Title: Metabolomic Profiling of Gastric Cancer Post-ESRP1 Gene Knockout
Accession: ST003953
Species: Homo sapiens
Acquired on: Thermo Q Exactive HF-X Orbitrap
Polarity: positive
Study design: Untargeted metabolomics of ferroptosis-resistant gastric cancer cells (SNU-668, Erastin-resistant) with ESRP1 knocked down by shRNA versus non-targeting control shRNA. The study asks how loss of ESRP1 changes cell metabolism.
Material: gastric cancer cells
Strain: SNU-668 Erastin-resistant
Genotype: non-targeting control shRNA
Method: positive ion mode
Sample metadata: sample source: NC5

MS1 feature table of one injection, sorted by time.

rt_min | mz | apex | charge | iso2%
1.02 | 118.0863 | 9.7e6 | - | -
1.02 | 313.0508 | 1.7e6 | - | -
1.02 | 296.0651 | 1.3e6 | - | -
1.02 | 155.0425 | 9.3e5 | - | -
1.02 | 269.1601 | 8.9e5 | - | -
1.03 | 267.0581 | 7.1e6 | - | -
1.03 | 230.1858 | 2.9e6 | - | -
1.03 | 245.0762 | 2.2e6 | - | -
1.03 | 283.0319 | 1.6e6 | - | -
1.03 | 365.0221 | 7.6e5 | - | -
1.04 | 119.0492 | 9.5e6 | - | -
1.04 | 182.0712 | 1.5e6 | - | -
1.05 | 137.0595 | 2.8e6 | - | -
1.05 | 214.0584 | 2.4e6 | - | -
1.05 | 109.0650 | 8.1e5 | - | -
1.06 | 360.0318 | 3.2e6 | - | -
1.06 | 107.0493 | 1.4e6 | - | -
1.06 | 382.0136 | 9.6e5 | - | -
1.06 | 91.0546 | 1.3e7 | 1 | -
1.06 | 147.0438 | 9.8e6 | 1 | -
1.06 | 95.0494 | 7.8e6 | 1 | -
1.06 | 344.0579 | 6.7e6 | 1 | -
1.06 | 322.0760 | 5.3e6 | - | -
1.06 | 103.0544 | 1.2e6 | - | -
1.06 | 120.0525 | 1.2e6 | - | -
1.06 | 118.0652 | 1.1e6 | - | -
1.06 | 366.0397 | 9.7e5 | - | -
1.06 | 503.1492 | 9.3e5 | - | -
1.06 | 304.0656 | 9.0e5 | - | -
1.06 | 302.0268 | 7.5e5 | - | -
1.07 | 82.0656 | 1.0e7 | - | -
1.07 | 204.0628 | 9.8e6 | 1 | -
1.07 | 114.0735 | 7.9e6 | 1 | -
1.07 | 121.0648 | 6.8e6 | - | -
1.07 | 220.0366 | 4.8e6 | - | -
1.07 | 453.1701 | 1.3e6 | - | -
1.07 | 207.9853 | 1.1e6 | - | -
1.07 | 250.0556 | 1.0e6 | - | -
1.08 | 142.9479 | 2.1e6 | - | -
1.08 | 226.0445 | 1.6e6 | - | -
